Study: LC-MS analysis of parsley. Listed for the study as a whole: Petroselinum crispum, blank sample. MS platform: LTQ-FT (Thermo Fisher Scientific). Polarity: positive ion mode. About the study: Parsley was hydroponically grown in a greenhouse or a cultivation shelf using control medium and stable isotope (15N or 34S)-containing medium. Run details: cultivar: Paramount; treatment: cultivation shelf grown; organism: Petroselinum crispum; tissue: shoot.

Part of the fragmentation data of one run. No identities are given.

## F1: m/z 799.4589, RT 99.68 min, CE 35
781.5850|4,549.4293|37,491.3434|100,331.3053|3

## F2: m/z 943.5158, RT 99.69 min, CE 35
780.6756|40,779.6227|100,615.5278|9,512.4624|8,511.3355|28,456.4494|10,455.3146|38,347.3179|3

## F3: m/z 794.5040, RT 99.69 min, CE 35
779.4664|26,778.4878|96,752.1384|35,750.8558|15,749.9507|53,734.7731|11,728.1508|17,706.7824|11,668.3141|19,665.8586|28,662.1385|45,656.1190|16,653.3470|39,626.7392|19,614.5593|19,613.4745|100,611.4904|14,602.9213|13,597.5307|13,583.2783|11,576.6492|14,569.5733|26,551.5590|13,532.3400|23,505.4806|16,469.4777|17,468.2121|39,466.4131|21,434.5238|17,421.0601|20,407.3151|11,372.0557|11,337.3323|10,303.1519|18,295.3276|20,265.0693|13

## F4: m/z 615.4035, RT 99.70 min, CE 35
599.4555|50,598.4943|100,581.7807|4,580.6024|7,559.6195|6,558.4733|24,525.5798|4,524.4529|4,522.2607|3,514.5001|3,498.3766|3,457.9704|3,448.4409|3,446.1539|3,430.4435|20,429.3380|5,412.2650|4,389.4190|5,378.4418|5,377.3720|3,365.3311|3,300.2106|4,299.2048|4,262.2126|3,261.1063|3,235.1089|4,221.1041|4,208.9734|4

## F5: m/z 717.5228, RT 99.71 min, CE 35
699.7332|12,699.0093|11,604.3685|3,545.4963|7,493.4266|100,465.3831|28

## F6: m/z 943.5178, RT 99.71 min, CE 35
780.6691|43,779.5845|100,616.6994|3,615.4933|10,512.3090|7,511.3834|31,456.3143|8,455.3523|36

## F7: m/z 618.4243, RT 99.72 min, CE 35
600.5686|31,599.5159|100,584.7574|4,581.5624|7,571.6417|7,561.3207|5,560.4318|10,559.3662|20,526.4869|4,525.5203|7,515.4447|4,499.7856|5,474.5735|4,464.4134|6,446.5293|7,443.2447|4,431.3792|9,430.3788|4,428.3663|4,415.3353|4,391.0079|4,384.2933|4,349.3068|4,325.3035|4,323.3187|6,312.3905|4,307.2513|4,305.3082|8,301.2302|4,286.7600|8,275.1869|4,261.1736|4,251.2464|6,247.2064|5,235.1774|4,221.1808|5

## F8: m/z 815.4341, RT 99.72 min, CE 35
799.8823|6,798.4218|23,797.5780|26,787.9105|11,779.7275|4,771.4871|5,769.8803|8,756.7391|6,741.4769|7,717.6127|5,712.7107|4,702.7414|5,691.2742|4,681.6252|12,675.5844|5,648.1841|6,643.5063|5,641.4559|6,636.6037|6,623.5864|4,601.5756|8,575.7195|4,567.3460|5,566.3480|15,565.3141|55,564.6418|7,563.5369|7,537.3538|27,533.4789|11,508.2598|12,507.2902|100,505.5686|13,489.0259|8,463.3696|5,421.3044|5,347.0571|5

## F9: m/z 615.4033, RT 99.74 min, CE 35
597.4960|100,596.8354|11,579.4097|5,557.5229|19,555.4205|3,539.5259|3,523.3788|5,447.3841|4,429.3999|20,391.3721|4,389.3892|4,387.3615|3,377.3434|4,363.3250|4,351.3271|3,299.2871|6,291.2564|3,287.1895|4,285.2349|7,273.2770|3,261.2852|6,247.2795|5,221.2255|5

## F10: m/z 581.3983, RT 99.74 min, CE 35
563.3756|100,539.5984|11,525.4882|4,523.5533|14,507.4720|7,505.3636|9,497.4612|5,489.2988|4,481.4164|11,463.4821|4,413.3198|29,411.3643|5,407.3811|5,395.4578|9,373.1987|7,363.2074|4,359.3475|4,357.2152|4,355.3566|5,335.2953|5,317.2328|4,315.3275|4,313.2548|4,311.2760|6,309.3010|4,307.1893|4,299.2321|11,273.1381|5,269.1949|7,261.0940|4,251.3173|5,247.2378|5,245.0966|4,221.2280|4,209.1585|5,195.0929|7

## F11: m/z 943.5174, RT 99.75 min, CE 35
780.5722|38,779.5876|100,616.6501|4,615.5449|10,512.4093|8,511.3831|32,456.3278|8,455.3715|30,347.2915|4

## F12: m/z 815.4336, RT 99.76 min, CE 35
799.5950|7,798.5958|13,797.7119|40,779.8507|12,771.6954|8,770.0513|9,754.8123|4,753.6790|4,730.0901|4,727.6437|5,718.5269|8,715.7509|7,709.6005|4,699.4708|4,687.4763|4,681.5054|4,645.6259|9,582.6218|5,567.9688|5,566.4758|20,565.3666|48,562.9670|4,555.5384|7,537.2443|8,535.3730|9,533.2946|6,508.3992|26,507.2143|100,503.1547|8,491.4398|6,481.4529|6,462.3644|4,445.2698|5,421.3557|5,309.6741|5,273.1750|4

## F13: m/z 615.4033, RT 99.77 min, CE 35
598.3078|12,597.3030|100,579.6835|5,557.4023|37,556.6690|5,555.3668|5,541.3481|4,539.3049|3,523.1424|6,521.2396|5,516.3987|4,509.3465|6,497.3467|3,478.9835|4,447.3763|4,429.4203|18,415.3858|5,404.3951|3,389.3783|5,377.3209|4,371.2762|4,369.1750|4,365.3022|6,364.2959|3,363.4321|7,351.3634|4,349.2188|3,337.1860|3,335.2984|3,311.3361|8,299.1616|10,297.1964|3,265.1686|4,251.2019|3,237.2438|4,235.2334|4

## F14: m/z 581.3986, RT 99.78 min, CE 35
563.5380|100,562.9297|50,549.1623|10,539.4677|22,537.4197|9,525.5244|11,523.4689|22,521.4241|14,520.8091|11,507.3510|10,505.4315|10,497.4216|15,489.3361|10,483.4673|9,481.5595|18,479.5477|9,463.4508|9,461.3304|8,439.5016|9,419.4319|10,417.2903|16,413.3814|37,411.2623|10,395.3333|13,373.3062|13,365.2111|10,335.3990|9,311.2746|9,307.1559|8,301.1063|8,299.3726|11,269.2394|8,247.1882|10,221.1588|8,209.2681|8,195.2451|9

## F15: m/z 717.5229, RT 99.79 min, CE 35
699.4687|27,698.3310|4,643.7141|4,639.7007|4,617.6341|6,583.5242|5,564.5292|5,561.5188|6,545.4766|5,543.3547|3,493.4016|100,465.2667|38,445.4009|3,407.2382|5,385.3286|5,255.0200|3

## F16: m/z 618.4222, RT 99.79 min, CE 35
601.3680|5,600.5381|49,599.5182|100,582.5602|10,581.6355|10,574.6435|5,572.2808|4,571.5286|11,562.3475|4,560.6251|5,559.6285|22,558.7674|9,531.3734|5,529.5490|4,526.4584|8,525.3950|15,504.9403|5,498.4106|4,472.3771|4,462.3226|4,443.4968|6,431.3222|6,430.4463|6,423.6682|4,421.0851|5,409.3041|4,379.3514|11,378.3888|5,361.1439|6,325.3189|5,291.2859|6,281.1783|5,273.2489|5,252.3156|5,221.1093|9,197.1748|8

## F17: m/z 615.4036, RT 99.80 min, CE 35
598.5474|6,597.4857|100,596.6509|21,579.3260|6,568.6218|3,557.4064|31,555.6291|6,483.3070|4,463.4669|3,447.4483|4,445.3256|6,429.3575|20,415.3073|4,389.4377|5,365.4193|3,363.1802|5,351.3303|4,349.2968|3,323.2947|3,311.0791|4,287.2042|3,285.2188|6,261.2399|5,257.3163|3,221.2305|5

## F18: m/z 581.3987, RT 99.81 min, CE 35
563.4874|100,562.3675|10,549.3894|9,545.4389|5,539.4860|13,525.5364|7,523.5516|21,521.4204|11,520.7601|4,507.4974|9,505.4398|9,489.4839|5,487.5847|4,481.4461|8,479.4052|7,477.3058|5,441.2805|4,435.2431|5,417.3796|4,413.4219|28,409.3830|7,407.4493|4,395.4662|8,393.3419|5,373.2284|4,371.1597|7,299.3492|5,295.2647|5,289.3578|6,287.3474|5,257.2916|4,247.2484|7,223.0240|5,213.0593|4,209.2359|4,207.0782|4

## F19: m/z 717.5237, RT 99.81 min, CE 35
700.8195|5,699.7140|21,699.0944|17,685.2029|3,659.7051|4,658.6837|5,633.6216|3,617.5251|4,615.2820|3,595.7475|4,590.8030|5,547.5018|5,545.6702|4,522.5607|3,517.5226|4,493.4321|100,491.3723|4,467.2538|4,465.3112|31,407.4860|3,349.1620|6

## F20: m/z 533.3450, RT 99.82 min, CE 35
516.4796|8,515.3492|100,514.4371|53,505.1729|6,497.3447|6,489.6866|11,488.4012|4,487.4216|7,486.5300|8,476.4556|4,475.3638|11,474.5045|5,459.3182|6,445.4431|8,435.3095|4,433.4504|6,431.3825|7,425.3250|4,419.1656|5,408.7853|5,403.4033|8,401.0140|5,395.3430|5,389.3851|5,385.1264|6,380.3160|5,375.3631|4,361.2962|14,329.1796|4,327.3267|4,319.3115|9,293.1642|6,283.1585|4,275.1849|7,251.1687|8,191.0707|5

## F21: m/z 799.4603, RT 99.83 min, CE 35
781.7033|3,549.3745|32,491.3728|100

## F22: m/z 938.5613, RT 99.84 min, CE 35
920.4064|5,919.5018|12,905.6552|3,903.4333|100,902.7520|10,893.7724|6,885.7626|5,885.1550|11,876.7885|5,867.3577|4,749.6607|4,739.5195|17,738.7026|4,721.6356|8,703.3954|4,659.4453|4,575.4732|9,557.4908|6,471.4355|6,453.4625|6,417.0676|6

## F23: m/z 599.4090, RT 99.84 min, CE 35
581.4623|100,563.5169|20,557.6541|12,541.5209|26,525.3292|7,523.4309|8,507.5054|16,499.5746|8,497.4517|10,459.4467|11,431.3997|26,417.3753|14,413.4294|7,401.3123|7,391.3474|9,379.4149|9,377.2823|26,375.2407|8,365.3679|8,364.3860|7,355.4013|8,299.1622|12,292.2131|8,291.2090|15,289.2433|8,273.2617|11,261.1266|7,259.2511|7,249.1486|10,247.2960|11,235.0779|10,233.1106|12,223.1611|8,221.1431|10,209.0962|14,197.1639|7

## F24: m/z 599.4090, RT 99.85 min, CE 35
582.4866|53,581.5169|100,564.4258|12,563.4016|25,557.4936|17,542.4588|10,541.4963|35,507.4716|19,459.2958|14,431.3423|38,417.4845|22,401.3125|9,391.3008|11,389.3037|10,383.3229|11,379.3915|9,378.3428|12,377.2071|38,375.3439|11,365.3796|19,364.3500|10,363.2480|17,317.3242|10,299.3371|13,287.2036|13,273.0505|10,263.1983|11,261.3057|11,249.2625|12,247.1945|12,237.1976|9,234.1626|9,233.1108|23,223.1303|13,221.1345|18,209.2162|21

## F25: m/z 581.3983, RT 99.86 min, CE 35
567.4659|6,565.4677|100,564.5250|57,551.4335|6,547.5801|7,540.5214|11,539.2537|9,537.6396|7,525.5988|7,524.5710|15,523.3627|10,522.2913|6,519.3617|6,491.4592|34,490.4269|35,485.4941|6,453.5460|6,443.7364|11,429.3864|8,427.2645|6,425.4798|11,414.4823|15,413.4606|8,395.3236|40,394.4736|10,389.3195|7,377.3393|22,376.6844|6,375.3735|9,311.3331|8,299.2639|9,260.9764|6,233.1238|6,223.2568|7,197.0553|7,167.0906|8

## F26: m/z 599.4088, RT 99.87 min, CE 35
581.4914|100,580.7173|15,563.4882|24,557.5271|13,541.4500|29,523.4612|9,507.3865|21,499.5197|7,497.4741|8,459.4448|11,431.3447|30,417.2772|19,413.3740|10,411.2293|9,391.3878|11,383.2787|17,377.4025|38,373.2494|7,365.2397|16,355.3622|9,339.2849|7,311.2526|8,301.1799|7,299.3412|10,292.2379|10,291.2825|15,287.3220|10,273.2242|11,261.2469|7,249.2316|12,247.1883|11,237.1229|8,233.1976|18,223.1830|9,221.2629|13,209.2068|15

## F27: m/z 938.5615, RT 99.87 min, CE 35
920.5255|13,919.5703|10,903.5507|100,902.8925|20,885.6155|12,884.8892|3,849.5762|3,755.3002|5,751.5875|6,739.4069|22,721.5436|6,659.4420|5,658.5562|4,635.6532|4,599.5599|5,557.5609|7,417.2999|7

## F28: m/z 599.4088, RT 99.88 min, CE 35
585.5023|14,582.4738|52,581.4875|100,563.4656|18,557.4536|24,541.5198|19,540.9094|10,539.4687|12,507.2820|18,499.4120|9,459.3251|13,431.3450|35,429.3855|10,417.3449|17,413.2903|16,383.1550|13,379.3716|13,377.2648|33,365.3420|12,363.3430|15,347.3496|9,311.1380|11,299.3420|14,285.3258|9,275.1989|13,261.2946|9,249.2420|9,247.1720|11,234.0900|12,233.1025|14,223.2474|11,221.0745|10,219.1437|9,209.1494|18,197.0890|10,195.1617|11

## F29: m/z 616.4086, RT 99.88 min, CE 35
598.4737|38,597.4400|100,579.4864|6,558.5565|8,557.4825|17,523.4450|5,447.3544|3,430.4105|4,429.3713|17,390.4001|3,389.4813|5,377.3928|4,351.2034|3,347.2740|4,299.1127|7,287.2736|4,285.2729|5,261.2335|5,259.2521|4,247.2839|4,223.2050|4,221.1609|5

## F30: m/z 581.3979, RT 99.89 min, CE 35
565.5163|100,564.4856|56,547.5046|9,525.4946|11,524.3532|14,523.4211|10,491.5283|37,490.4828|48,482.3684|6,477.4915|7,471.4407|8,451.4540|7,429.3630|18,425.4109|7,414.3936|7,413.3435|8,395.2895|34,394.2557|7,389.3387|9,377.3517|32,375.3859|7,365.3383|7,363.3366|11,335.2598|14,317.3062|7,313.3602|7,299.1303|8,285.2863|9,273.3424|7,247.1390|7,237.2065|10,233.1921|8,223.1694|8,221.0984|11,209.0402|7,167.1071|7

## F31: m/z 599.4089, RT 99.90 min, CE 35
581.4842|100,580.7878|19,563.6060|17,557.4600|9,541.6088|24,523.4527|13,507.5078|23,499.3406|11,459.5038|15,431.4661|23,417.3170|21,413.3911|9,411.2188|9,391.4015|12,383.2137|10,379.3900|10,377.3665|31,375.3292|8,373.3936|11,365.2559|11,351.3338|11,335.2872|8,311.2863|8,299.2993|12,292.1974|10,291.3287|8,287.2523|10,285.1798|9,275.1005|10,273.2596|13,249.1702|13,247.2463|9,235.1031|9,233.0629|16,221.1460|14,209.2050|15

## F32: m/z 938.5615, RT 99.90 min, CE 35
920.6667|8,919.5416|12,903.5262|100,902.5212|3,893.7484|3,885.6774|9,885.0683|6,739.5015|14,721.4925|3,703.6984|4,659.4500|3,575.5646|7,557.5151|4,471.3511|6,417.2913|3

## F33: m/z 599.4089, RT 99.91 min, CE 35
585.3165|14,582.5040|46,581.4365|100,567.5881|13,564.4548|14,563.5300|32,557.3408|37,542.4693|12,541.5652|23,507.4404|25,499.5270|11,465.3989|13,459.4175|18,431.4383|31,417.4472|23,401.3625|10,399.4883|10,391.2827|12,379.3001|12,378.2981|14,377.2773|51,375.0806|13,365.4159|18,363.2776|32,301.2836|14,299.2562|15,287.1888|13,273.1394|14,265.2354|14,234.1003|17,233.1868|21,223.2123|14,221.1879|19,209.1975|25,197.1230|12,195.1265|11

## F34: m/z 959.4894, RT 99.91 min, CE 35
795.4851|100,527.2637|19,471.2145|9

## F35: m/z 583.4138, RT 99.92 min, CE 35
565.4411|100,564.5051|46,547.6060|10,533.2652|6,525.4062|6,509.4295|10,491.5294|53,490.4617|49,478.5508|6,443.5273|9,429.3898|11,425.5062|6,414.2524|6,401.2684|7,395.4170|19,391.4313|6,377.4166|29,376.7335|14,375.3970|12,365.2811|7,362.8985|7,355.3383|6,351.2715|12,349.3489|6,331.3261|7,311.3079|6,299.3433|8,293.0997|7,275.3452|8,273.2556|7,261.2990|8,237.1210|8,233.2408|11,223.1689|8,221.2331|9,209.0263|9

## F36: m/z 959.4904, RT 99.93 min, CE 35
940.9254|3,915.3325|4,843.3417|5,795.5541|100,680.5099|5,665.6928|4,619.6282|3,527.2542|14,471.2567|8

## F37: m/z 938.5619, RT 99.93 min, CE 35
903.3883|100,885.4621|9,867.5630|3,739.5154|13,721.5356|4,575.5847|4,471.3965|4

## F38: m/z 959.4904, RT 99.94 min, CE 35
941.5376|8,796.6208|55,795.4856|100,528.3561|4,527.3466|21,472.2210|4,471.3096|15

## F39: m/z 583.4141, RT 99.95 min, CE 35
567.3261|8,566.4637|50,565.4501|100,547.4635|11,492.5140|20,491.4529|51,485.5473|7,483.2295|6,451.4548|7,444.4897|8,443.4586|10,429.4344|13,425.3423|9,395.3307|17,389.3336|6,387.3475|6,378.4094|10,377.3948|40,375.4514|8,371.4078|6,365.3662|6,363.3472|13,359.2427|8,351.2256|12,349.3329|9,345.2471|8,337.2594|6,323.1420|6,317.1744|9,301.3569|6,261.2209|6,233.1045|19,221.2001|17,219.1931|7,209.1105|7,167.0522|14

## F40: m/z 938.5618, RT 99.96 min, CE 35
903.4174|100,902.8014|9,885.4066|13,739.4544|20,721.5308|6,575.5341|7,471.2986|5
